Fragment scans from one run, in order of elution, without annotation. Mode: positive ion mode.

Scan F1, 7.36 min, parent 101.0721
  m/z (Th)  Rel. Int.
   101.070        100
    98.010          7

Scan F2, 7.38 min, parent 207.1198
  m/z (Th)  Rel. Int.
   207.123        100
   165.112         48
   148.090         15
   166.103         10
    83.056          8
    84.064          6
   124.088          6
   125.087          4
   167.100          4
   150.117          4

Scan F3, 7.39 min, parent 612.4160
  m/z (Th)  Rel. Int.
   612.417        100
   337.100         13
   186.117          8
   601.945          8
   328.856          8
   163.074          7
   331.219          7
   338.088          7
   284.705          6
   333.056          6

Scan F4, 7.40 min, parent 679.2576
  m/z (Th)  Rel. Int.
   365.136        100
   337.105         62
   366.141         49
   338.111         12
   367.135          8
   677.401          8
   164.931          5
   347.091          4
   336.241          4
   477.694          3

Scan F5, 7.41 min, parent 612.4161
  m/z (Th)  Rel. Int.
   612.414        100
   186.128         10
   273.182          9
   609.953          7
   337.066          6
   337.103          6
   610.419          5
   265.181          4
   270.321          4
   570.878          4

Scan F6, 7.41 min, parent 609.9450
  m/z (Th)  Rel. Int.
   215.141        100
   571.981         83
   556.647         74
   389.772         62
   292.220         57
   183.108         53
   391.217         53
   513.358         53
   117.081         47
   309.197         47

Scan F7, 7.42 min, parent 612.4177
  m/z (Th)  Rel. Int.
   612.415        100
   186.121         12
   175.131          8
   337.106          5
   601.421          5
   610.452          5
   609.924          4
   594.274          4
   215.146          3
   365.138          3

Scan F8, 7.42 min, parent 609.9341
  m/z (Th)  Rel. Int.
   186.134        100
   117.092         96
   609.937         94
   543.378         69
   606.385         69
   175.121         63
   364.849         57
   163.972         51
   186.910         51
   442.829         51

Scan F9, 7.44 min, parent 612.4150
  m/z (Th)  Rel. Int.
   612.417        100
   229.155          6
   523.703          6
   337.092          5
   186.128          4
   413.140          4
   609.962          4
   117.091          4
   117.075          4
   313.193          4

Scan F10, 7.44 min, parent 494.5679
  m/z (Th)  Rel. Int.
   494.568        100
   492.321          5
   348.836          4
   381.264          4
   468.967          3
   169.049          3
   243.285          3
   193.093          3
   224.893          3
   261.174          3

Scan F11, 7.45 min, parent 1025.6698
  m/z (Th)  Rel. Int.
  1025.660        100
   198.091         10
   979.642          9
  1022.710          7
   230.181          6
   935.304          6
  1021.701          5
   284.891          5
   980.626          5
   426.849          5

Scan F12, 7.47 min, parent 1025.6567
  m/z (Th)  Rel. Int.
  1025.664        100
    87.044         17
   979.658         15
   980.673          6
  1021.736          5
   621.390          5
   990.178          5
   631.415          4
   149.053          4
   243.778          4

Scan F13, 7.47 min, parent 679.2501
  m/z (Th)  Rel. Int.
   365.136        100
   337.102         58
   366.141         27
   338.108         14
   365.075          9
   677.398          8
   367.141          5
   677.485          3
   566.844          3
   165.090          3

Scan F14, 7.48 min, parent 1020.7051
  m/z (Th)  Rel. Int.
  1020.691        100
   921.618         38
   980.643         32
   979.650         25
   338.112         24
   365.140         22
   246.111         21
    87.044         20
   117.090         19
   175.132         19

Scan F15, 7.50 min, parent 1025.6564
  m/z (Th)  Rel. Int.
  1025.652        100
   979.666          9
    87.042          8
   981.643          6
   288.868          5
  1021.693          5
  1022.697          5
   921.618          5
    88.046          4
   602.716          4

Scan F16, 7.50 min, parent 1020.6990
  m/z (Th)  Rel. Int.
  1020.703        100
    87.045         67
   979.707         55
   919.549         41
   646.992         37
   856.963         34
   145.087         32
   142.943         30
   265.031         30
   527.346         30

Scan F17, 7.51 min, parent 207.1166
  m/z (Th)  Rel. Int.
   165.112        100
   124.088         26
   166.097         20
    83.060         16
   120.992         12
   148.087         12
   125.095         12
   173.120          7

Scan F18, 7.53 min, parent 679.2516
  m/z (Th)  Rel. Int.
   365.137        100
   337.106         48
   366.139         12
   338.112         10
   677.419          5
   367.136          4
   339.107          3
   366.864          2

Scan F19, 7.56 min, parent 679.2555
  m/z (Th)  Rel. Int.
   365.137        100
   337.105         53
   366.140         24
   338.109         11
   677.397          5
   338.079          3
   365.034          3
   367.134          3
   677.474          2
   199.015          2

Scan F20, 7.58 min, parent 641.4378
  m/z (Th)  Rel. Int.
   641.437        100
   117.090         15
   638.952          7
   543.387          6
   621.155          6
   352.859          6
   430.776          5
   215.142          5
   630.940          5
   186.114          5

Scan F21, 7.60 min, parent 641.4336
  m/z (Th)  Rel. Int.
   641.435        100
   638.955         13
   273.187          8
   233.174          8
   633.069          7
   639.459          6
   121.032          6
   175.140          5
   215.145          5
   115.073          5

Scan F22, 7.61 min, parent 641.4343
  m/z (Th)  Rel. Int.
   641.435        100
   639.459          8
   117.092          8
   638.965          6
   175.135          6
   215.142          6
   186.126          5
   630.449          5
   631.462          4
    81.030          4

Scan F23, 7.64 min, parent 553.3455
  m/z (Th)  Rel. Int.
   553.347        100
   550.631         23
   551.626         19
   337.109         14
   223.060         13
    87.044          9
   530.843          8
   287.693          7
   550.878          7
   551.357          6

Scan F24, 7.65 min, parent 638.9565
  m/z (Th)  Rel. Int.
   630.446        100
   360.261         65
   215.128         51
   337.105         51
   302.201         46
   633.558         45
   135.099         44
   630.327         42
   384.815         39
   541.735         38

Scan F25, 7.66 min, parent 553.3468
  m/z (Th)  Rel. Int.
   553.348        100
    87.044         29
   550.633         21
   551.627         13
   530.337         10
   550.861          8
   550.578          8
   530.861          8
   338.103          6
   233.171          6

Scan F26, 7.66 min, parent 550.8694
  m/z (Th)  Rel. Int.
    87.043        100
   298.347         67
   337.108         60
   166.903         48
   548.606         46
   199.045         43
   382.883         38
   530.348         35
   124.910         31
   245.932         31

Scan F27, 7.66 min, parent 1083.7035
  m/z (Th)  Rel. Int.
  1083.701        100
  1079.743         13
    87.046         10
   365.135          6
  1080.742          6
    88.047          5
   249.138          5
   350.270          5
   531.319          5
   563.849          4

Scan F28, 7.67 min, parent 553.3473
  m/z (Th)  Rel. Int.
   553.346        100
    87.045         38
   337.104         32
   550.631         26
   551.634         15
   200.117         14
    81.069          8
   298.347          8
   338.101          7
   258.170          7

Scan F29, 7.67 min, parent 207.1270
  m/z (Th)  Rel. Int.
   165.114        100
   207.123         93
   166.096         37
   148.088         26
   124.084         10
   149.085          7
    94.943          5
   190.099          5
   166.072          4

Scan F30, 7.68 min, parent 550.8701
  m/z (Th)  Rel. Int.
    87.045        100
   337.100         74
   203.130         41
   198.833         34
   323.211         31
   234.189         29
   371.109         26
    87.029         25
   325.209         24
   298.356         23

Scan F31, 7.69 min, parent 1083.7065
  m/z (Th)  Rel. Int.
  1083.700        100
  1037.684         12
  1080.762          9
   157.123          8
   497.183          7
    87.045          6
  1038.704          6
   766.119          5
   386.768          5
   480.695          5

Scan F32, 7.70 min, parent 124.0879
  m/z (Th)  Rel. Int.
   124.087        100
    84.043          2

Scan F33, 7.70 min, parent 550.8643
  m/z (Th)  Rel. Int.
    87.043        100
   337.108         92
   539.503         92
   527.930         89
   338.108         86
   366.187         86
   203.125         83
   234.083         78
   516.852         78
   547.523         75

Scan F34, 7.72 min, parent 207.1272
  m/z (Th)  Rel. Int.
   207.125        100
   165.114         40
   124.087         11
   166.100         11
    83.060         11
   148.088         10
   167.102          5
   105.042          2
   189.117          2
    84.043          2

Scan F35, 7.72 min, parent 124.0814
  m/z (Th)  Rel. Int.
   111.935        100
   107.058         83

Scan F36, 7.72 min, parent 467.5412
  m/z (Th)  Rel. Int.
   467.535        100
   239.147         21
   337.107         15
   364.986         13
   428.959         13
   464.486         12
   123.084         11
   164.933         11
   219.986         11
   421.339         11

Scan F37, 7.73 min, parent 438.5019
  m/z (Th)  Rel. Int.
   438.503        100
   412.784          8
   257.121          6
   338.101          6
   214.246          5
   383.287          5
   436.308          5
   142.943          5
   267.189          5
   158.105          4

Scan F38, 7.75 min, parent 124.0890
  m/z (Th)  Rel. Int.
   124.086        100
    83.058          9
    96.044          6
   116.973          5

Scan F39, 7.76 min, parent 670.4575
  m/z (Th)  Rel. Int.
   670.459        100
   668.646         18
   667.976         18
   668.474         15
   659.464         14
   273.193         11
   177.116          9
   215.150          9
   365.139          9
   374.241          9

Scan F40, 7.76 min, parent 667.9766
  m/z (Th)  Rel. Int.
   667.977        100
   320.972         67
   283.026         58
   309.288         55
   388.780         55
   516.365         48
   496.319         45
   233.169         43
   320.858         43
   311.285         42

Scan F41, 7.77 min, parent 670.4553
  m/z (Th)  Rel. Int.
   670.457        100
   175.136         22
   668.480         20
   117.087         18
   667.977         14
   659.467         10
   244.154          8
   337.123          8
   650.804          8
   618.580          7

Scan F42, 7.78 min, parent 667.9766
  m/z (Th)  Rel. Int.
   117.089        100
   337.106         91
   667.975         80
   312.298         70
   215.142         65
   175.131         58
   179.055         52
   583.372         48
   186.127         47
   659.968         47

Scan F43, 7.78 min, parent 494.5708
  m/z (Th)  Rel. Int.
   494.567        100
   242.287          8
   492.523          4
   452.752          4
   224.011          3
   248.860          3
   413.365          3
   284.178          3
   483.257          3
    85.099          3

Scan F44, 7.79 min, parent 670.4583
  m/z (Th)  Rel. Int.
   670.459        100
   667.977         11
   117.091         11
   668.478          8
   337.103          5
   273.188          5
   331.234          4
    81.028          3
   667.486          3
   175.130          3

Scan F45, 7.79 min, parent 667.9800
  m/z (Th)  Rel. Int.
   215.146        100
   311.295         55
   175.130         44
   237.053         41
   291.209         39
   273.185         38
   429.341         38
   117.090         37
   314.195         37
   657.483         37

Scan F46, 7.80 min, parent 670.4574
  m/z (Th)  Rel. Int.
   670.458        100
   667.976         10
   668.476          7
   117.090          6
   668.570          5
   659.456          4
   215.137          3
   337.120          3
   101.095          3
   620.313          3

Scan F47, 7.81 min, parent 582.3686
  m/z (Th)  Rel. Int.
   582.367        100
    87.044         31
   579.905         17
   341.183          9
   580.402          9
   560.370          6
   229.144          6
   298.253          5
   475.057          5
   503.975          5

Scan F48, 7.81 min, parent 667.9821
  m/z (Th)  Rel. Int.
   117.090        100
   667.979         81
   215.149         48
   291.215         45
   186.126         43
   389.255         40
   175.130         39
   100.087         32
   601.960         29
   660.569         26

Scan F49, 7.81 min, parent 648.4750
  m/z (Th)  Rel. Int.
   337.104        100
   175.134         19
   338.111         11
   117.090          9
   233.174          8
   262.189          3
   339.112          2
   338.071          2

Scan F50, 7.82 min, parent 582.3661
  m/z (Th)  Rel. Int.
   582.370        100
    87.044         19
   579.887         12
   258.160          6
   229.142          5
   580.394          4
   203.108          4
   200.120          3
   203.129          3
   366.134          3

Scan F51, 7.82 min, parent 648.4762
  m/z (Th)  Rel. Int.
   337.104        100
   338.105         13
   117.090         10
   175.131          8
   233.175          6
   146.113          3
   262.199          3
   174.826          2
   125.096          2

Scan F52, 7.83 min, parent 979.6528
  m/z (Th)  Rel. Int.
   979.650        100
   975.688         13
   937.615         12
   507.405         11
   384.810         10
   157.126          8
   976.696          8
   619.657          8
   875.602          8
   976.573          8

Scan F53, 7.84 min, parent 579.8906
  m/z (Th)  Rel. Int.
    87.045        100
   203.130         36
   287.186         25
   164.929         22
   233.177         19
   518.181         19
   559.357         19
   531.307         18
   229.139         17
   245.006         17

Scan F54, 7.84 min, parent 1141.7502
  m/z (Th)  Rel. Int.
  1141.746        100
  1095.746          9
  1137.793          9
  1138.772          8
   299.150          5
   524.353          4
   960.064          4
   730.860          4
    87.045          3
   859.717          3

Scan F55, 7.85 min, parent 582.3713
  m/z (Th)  Rel. Int.
   582.370        100
    87.044         17
    81.031          9
   579.883          7
   145.086          6
   580.379          6
   200.123          5
   365.143          5
   473.262          5
   378.926          4

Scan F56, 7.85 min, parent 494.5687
  m/z (Th)  Rel. Int.
   494.567        100
   492.542          4
   242.284          3
    97.102          3
   207.066          3
   354.978          3
   452.989          3
    98.105          3
   269.304          3
   137.940          2

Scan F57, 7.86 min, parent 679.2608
  m/z (Th)  Rel. Int.
   365.137        100
   337.105         51
   366.138         11
   338.111          7
   366.111          6
   677.414          5
   367.134          3
   321.742          2
   365.069          2
    87.044          2

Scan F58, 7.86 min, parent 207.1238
  m/z (Th)  Rel. Int.
   165.115        100
   207.126         90
   148.086         40
   166.097         26
   149.094         11
   150.069          9
   125.072          8
   130.000          6
   167.099          6
    84.045          5

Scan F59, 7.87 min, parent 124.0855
  m/z (Th)  Rel. Int.
   124.087        100
    84.942          5

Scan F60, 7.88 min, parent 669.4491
  m/z (Th)  Rel. Int.
   117.088        100
   583.052         93
   602.429         79
   215.146         77
   669.442         77
   666.924         74
    87.045         67
   337.088         60
   667.420         60
   238.884         58

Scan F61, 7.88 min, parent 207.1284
  m/z (Th)  Rel. Int.
   165.113        100
   148.087         35
   166.101         26
   124.085         10
    83.061          8
   149.090          7
    95.089          6
   125.068          6
   150.062          5

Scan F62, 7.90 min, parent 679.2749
  m/z (Th)  Rel. Int.
   365.135        100
   337.104         47
   366.143         27
   338.111          7
   367.152          6
   677.422          6
   365.023          3
   365.053          3
   337.293          3
   516.155          2

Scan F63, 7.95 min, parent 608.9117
  m/z (Th)  Rel. Int.
   200.119        100
   337.101         86
   608.914         86
   258.174         64
   359.201         64
   117.091         62
   254.150         59
   606.447         49
   203.124         46
   262.891         44

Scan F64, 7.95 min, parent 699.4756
  m/z (Th)  Rel. Int.
   699.478        100
   697.500         13
   117.093         13
    81.030         11
   175.133          9
   233.178          7
   696.984          7
   131.084          6
   184.887          6
   262.198          6

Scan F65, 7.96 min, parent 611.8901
  m/z (Th)  Rel. Int.
   611.884        100
    87.044         22
   608.918         21
   609.421         20
   337.098         19
   200.118         14
   589.352         12
   203.117         11
   248.092         11
   214.131          9

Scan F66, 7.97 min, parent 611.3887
  m/z (Th)  Rel. Int.
   611.389        100
   608.911         17
    87.044         12
   609.421         11
   200.124          6
   203.129          6
   261.172          4
    88.047          4
   319.203          4
   609.815          3

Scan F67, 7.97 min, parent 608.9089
  m/z (Th)  Rel. Int.
   608.910        100
    87.044         59
   229.140         28
   215.148         28
   203.129         24
   588.388         23
   117.088         21
   365.141         19
    81.032         17
    99.078         17

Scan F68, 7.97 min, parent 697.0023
  m/z (Th)  Rel. Int.
   337.110        100
   697.001         68
   117.091         61
   175.132         46
   244.165         38
   135.100         38
   302.704         33
   176.130         30
   556.189         30
   233.183         27

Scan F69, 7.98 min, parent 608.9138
  m/z (Th)  Rel. Int.
    87.043        100
   200.120         34
   203.128         14
    81.032         14
   588.891         13
    88.049         13
   588.380         12
   261.175         11
    99.081         10
   440.774         10

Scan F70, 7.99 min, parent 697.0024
  m/z (Th)  Rel. Int.
   696.999        100
   215.146         62
   117.089         55
   337.098         36
   175.136         34
   273.185         31
   387.235         29
   216.156         24
   635.872         20
   689.486         19

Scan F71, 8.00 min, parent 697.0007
  m/z (Th)  Rel. Int.
   696.999        100
   215.146         59
   117.088         56
   244.165         37
   688.497         37
   175.130         33
   611.391         26
   695.025         26
   233.175         24
    81.031         23

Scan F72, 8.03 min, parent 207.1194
  m/z (Th)  Rel. Int.
   165.113        100
   148.087         77
   124.086         34
   166.101         32
    83.061         28
   166.120         17
   149.088         12
   165.146         10
   161.121          8
   189.110          8

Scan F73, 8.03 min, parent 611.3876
  m/z (Th)  Rel. Int.
   611.385        100
    87.045         26
   609.412         14
    99.082         13
   473.273         12
   203.127         11
   608.911         11
   588.378         10
    81.030          8
   327.219          7

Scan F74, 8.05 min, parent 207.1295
  m/z (Th)  Rel. Int.
   165.112        100
   166.101         42
   148.087         31
   124.088         24
    83.062         14
   149.086          6

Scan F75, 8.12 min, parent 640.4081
  m/z (Th)  Rel. Int.
   640.411        100
    87.044         40
   637.930         17
   638.438         12
   337.107          7
   335.326          6
   200.114          6
   558.090          4
   283.262          4
   359.721          4

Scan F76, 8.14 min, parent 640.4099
  m/z (Th)  Rel. Int.
   640.409        100
    87.045         21
   638.438         14
   637.940         13
   335.344          5
   337.107          5
   308.295          5
   200.125          5
   258.163          4
   316.707          4

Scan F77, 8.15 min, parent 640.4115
  m/z (Th)  Rel. Int.
   640.408        100
   637.931         16
   638.428         13
    87.043          7
   229.145          4
   200.122          3
   145.083          3
   258.164          3
   617.408          3
    86.979          2

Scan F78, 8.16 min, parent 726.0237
  m/z (Th)  Rel. Int.
   117.090        100
   723.595         56
   215.150         26
   175.132         25
   726.026         24
   291.216         17
   157.127         13
   233.173         13
   337.103         13
   365.135         13

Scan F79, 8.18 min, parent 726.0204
  m/z (Th)  Rel. Int.
   726.018        100
   117.090         91
   175.134         57
   108.084         47
    99.081         45
   233.175         39
   337.098         35
   186.125         25
   101.096         24
   244.162         23

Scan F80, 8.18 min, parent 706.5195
  m/z (Th)  Rel. Int.
   365.138        100
   117.091         56
   175.136         33
   233.180         25
   366.140         23
   101.098         13
   115.075          9
   176.137          9
   486.698          8
   204.155          8

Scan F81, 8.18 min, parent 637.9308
  m/z (Th)  Rel. Int.
   637.933        100
    87.044         84
   258.160         24
   594.933         18
   285.203         16
   229.149         16
   335.341         15
   203.131         15
   376.994         13
   566.669         13

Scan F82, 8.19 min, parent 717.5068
  m/z (Th)  Rel. Int.
   117.091        100
   175.134         48
   215.149         27
   186.120         25
    81.030         24
   244.165         20
   233.175         18
   100.083         13
   305.867         12
   292.218         12

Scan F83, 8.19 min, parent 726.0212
  m/z (Th)  Rel. Int.
   117.092        100
   726.028         75
   175.136         45
   186.121         36
   233.175         34
    99.078         34
   244.166         33
   115.076         27
   718.487         25
   717.502         25

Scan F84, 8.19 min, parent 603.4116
  m/z (Th)  Rel. Int.
   603.408        100
   157.125         11
   101.100         11
   365.133         11
   601.438         11
   286.839         11
   369.237         10
   600.909         10
    87.041         10
   337.105          9

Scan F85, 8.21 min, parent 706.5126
  m/z (Th)  Rel. Int.
   365.136        100
   117.092         47
   175.135         26
   366.138         23
   703.635         22
   233.173         17
   704.635         17
   367.140         11
   204.152          9
   115.074          9

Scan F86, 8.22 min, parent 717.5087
  m/z (Th)  Rel. Int.
   117.092        100
   186.125         49
   175.132         37
    99.081         19
   233.174         19
   157.121         18
   215.144         18
    81.032         14
   118.095         14
   505.341         13

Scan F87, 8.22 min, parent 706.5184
  m/z (Th)  Rel. Int.
   365.137        100
   233.175         35
   366.137         28
   117.090         27
   175.131         21
   349.264         13
   365.102         13
   176.137         10
   703.644         10
   291.217          9

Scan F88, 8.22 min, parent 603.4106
  m/z (Th)  Rel. Int.
   603.408        100
   337.100         18
   601.483         18
   429.384         15
   365.131         14
   536.180         12
   235.172         11
   128.110         11
   513.170         10
   268.021          9

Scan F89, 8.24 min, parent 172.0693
  m/z (Th)  Rel. Int.
   130.061        100
   172.070         39
   130.031          6
   130.016          5
   129.148          4

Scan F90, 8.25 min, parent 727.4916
  m/z (Th)  Rel. Int.
   727.487        100
   117.088         43
   215.146         38
   725.817         35
   233.175         30
    87.043         30
   291.217         29
   108.088         28
   175.132         26
   337.106         24

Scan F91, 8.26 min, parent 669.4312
  m/z (Th)  Rel. Int.
   669.429        100
   666.949         27
    87.044         27
   667.453         22
   337.107         11
   365.135          9
   229.139          7
   667.839          7
   145.088          6
   185.114          6

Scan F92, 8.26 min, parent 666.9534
  m/z (Th)  Rel. Int.
   666.944        100
    87.043         93
   203.127         47
   258.165         37
   200.119         34
   646.916         31
   519.369         31
   338.854         25
   596.902         23
   163.095         22

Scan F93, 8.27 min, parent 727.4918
  m/z (Th)  Rel. Int.
   727.494        100
   725.015         32
   725.828         31
   117.088         24
    87.041         23
   175.131         23
   233.174         23
   337.106         21
   215.146         17
   725.533         17

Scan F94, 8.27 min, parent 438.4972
  m/z (Th)  Rel. Int.
   438.504        100
   435.069          2
   124.933          2
    87.044          2
   350.780          2
   235.028          2
   421.340          2
    88.045          2
   406.257          2
    80.948          2

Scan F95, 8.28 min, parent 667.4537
  m/z (Th)  Rel. Int.
    87.044        100
   667.449         52
   200.122         28
   646.929         27
   664.979         22
   203.124         19
   229.142         19
   646.417         17
   599.891         15
    88.048         15

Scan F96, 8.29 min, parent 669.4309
  m/z (Th)  Rel. Int.
   669.432        100
   666.953         23
   667.453         18
    87.043         14
   203.127          5
   287.188          3
   646.423          3
   337.112          3
   258.144          3
   229.140          2

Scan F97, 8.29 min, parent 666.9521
  m/z (Th)  Rel. Int.
    87.043        100
   666.947         62
   287.682         21
   203.131         21
   200.125         19
   646.929         18
   117.091         17
   287.186         16
   337.108         16
   664.479         16

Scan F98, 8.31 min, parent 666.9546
  m/z (Th)  Rel. Int.
   666.953        100
    87.044         47
   203.128         22
   664.476         16
   229.143         15
    81.030          9
   664.977          8
   258.159          7
   171.100          7
   284.707          7

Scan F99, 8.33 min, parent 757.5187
  m/z (Th)  Rel. Int.
   757.523        100
   365.137         38
   755.044         14
   755.547         14
   184.075          7
   117.093          6
   366.141          6
   273.190          5
   480.273          5
   302.214          5

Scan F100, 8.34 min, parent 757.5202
  m/z (Th)  Rel. Int.
   757.523        100
   755.040         19
   365.136         18
   755.550         11
   117.091          7
   337.104          5
   366.135          5
   480.275          4
   186.127          3
   175.133          3

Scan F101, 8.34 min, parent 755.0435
  m/z (Th)  Rel. Int.
   755.038        100
   365.136         97
   273.186         32
   337.104         26
   184.068         24
   175.130         21
   215.145         21
   117.093         18
   669.921         15
   228.141         12

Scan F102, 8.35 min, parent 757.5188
  m/z (Th)  Rel. Int.
   757.519        100
   755.044         16
   755.554          8
   365.138          6
   747.537          5
   175.136          5
   215.140          3
   244.165          3
   117.091          2
   737.495          2

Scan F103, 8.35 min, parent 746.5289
  m/z (Th)  Rel. Int.
   744.845        100
   117.090         52
   233.176         26
   244.169         22
   175.133         21
   186.120         18
   215.144         16
   743.191         13
   389.251         13
   505.333         12

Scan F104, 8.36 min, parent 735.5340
  m/z (Th)  Rel. Int.
   175.133        100
   117.092         93
   233.174         81
   525.354         37
   467.312         32
   176.139         29
   438.293         25
   447.286         25
   365.133         23
   487.323         21

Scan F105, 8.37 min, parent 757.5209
  m/z (Th)  Rel. Int.
   757.520        100
   755.041         18
   755.545         17
   117.091          4
   215.147          4
   175.135          4
   186.124          3
   233.175          3
    81.031          3
   302.206          3

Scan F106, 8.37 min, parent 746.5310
  m/z (Th)  Rel. Int.
   744.851        100
   117.089         47
   175.135         28
   233.174         27
   244.168         21
   215.140         17
   737.505         15
    99.080         14
   371.235         14
   744.184         13

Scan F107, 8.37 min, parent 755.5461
  m/z (Th)  Rel. Int.
   755.545        100
   117.092         79
   244.167         31
   175.132         29
   365.139         26
   233.174         24
   371.244         15
   751.488         15
   186.125         14
   313.192         14

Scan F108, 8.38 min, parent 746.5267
  m/z (Th)  Rel. Int.
   744.846        100
   117.090         54
   175.134         37
   244.164         34
   215.145         33
   743.864         30
   186.123         27
   743.539         18
   233.175         18
   273.187         17

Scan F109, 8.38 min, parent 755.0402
  m/z (Th)  Rel. Int.
   755.039        100
   117.090         42
   365.137         34
   175.133         32
   746.527         22
   302.206         20
   273.193         20
   233.177         20
   215.142         16
   244.169         15

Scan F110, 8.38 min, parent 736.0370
  m/z (Th)  Rel. Int.
   117.089        100
   233.173         87
   175.131         77
    99.082         38
   204.153         37
    81.030         27
   389.251         26
   186.122         25
   380.246         24
   291.216         24

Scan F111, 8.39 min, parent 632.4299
  m/z (Th)  Rel. Int.
   632.438        100
   157.122          8
   226.954          8
   177.119          7
   338.107          6
   515.307          6
   629.942          6
   630.674          6
   284.814          5
   630.325          5

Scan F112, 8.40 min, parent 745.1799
  m/z (Th)  Rel. Int.
   745.183        100
   117.090         41
   175.131         29
   186.121         24
   233.177         20
   743.517         16
   215.147         15
   743.195         13
   244.164         11
   115.073         10

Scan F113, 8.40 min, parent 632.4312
  m/z (Th)  Rel. Int.
   632.432        100
   206.139         14
    81.032         13
   630.437         12
   629.971         10
   233.175          8
   177.123          7
   264.180          7
   157.120          6
   302.205          6

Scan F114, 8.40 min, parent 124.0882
  m/z (Th)  Rel. Int.
   124.087        100
    83.062          7
   120.936          4
   116.975          3

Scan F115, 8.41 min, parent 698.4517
  m/z (Th)  Rel. Int.
   698.452        100
   695.973         41
   696.472         36
    87.045         31
   229.142         13
   145.090         10
   258.164          9
   337.102          9
   695.913          7
   364.784          6

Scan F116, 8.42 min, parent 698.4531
  m/z (Th)  Rel. Int.
   698.453        100
   695.978         35
   696.480         28
    87.044         13
   229.142          7
   200.123          5
   696.648          3
   337.100          3
   675.444          3
    81.030          2

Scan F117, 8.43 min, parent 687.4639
  m/z (Th)  Rel. Int.
    87.044        100
   117.092         31
   200.119         19
   261.169         19
    81.031         15
   291.224         15
   258.162         11
   145.088         10
   684.447         10
   233.177         10

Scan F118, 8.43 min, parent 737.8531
  m/z (Th)  Rel. Int.
   117.089        100
   233.177         47
   735.444         40
    99.081         39
   175.132         35
   389.260         29
   115.077         27
   525.354         26
   583.403         24
   496.838         24

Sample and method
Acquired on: maXis
Study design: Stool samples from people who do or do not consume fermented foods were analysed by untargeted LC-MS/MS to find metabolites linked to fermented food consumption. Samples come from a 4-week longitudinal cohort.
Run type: blank
Dataset: Danone fermentation study
Tags: fecal, fermentation, fermented foods
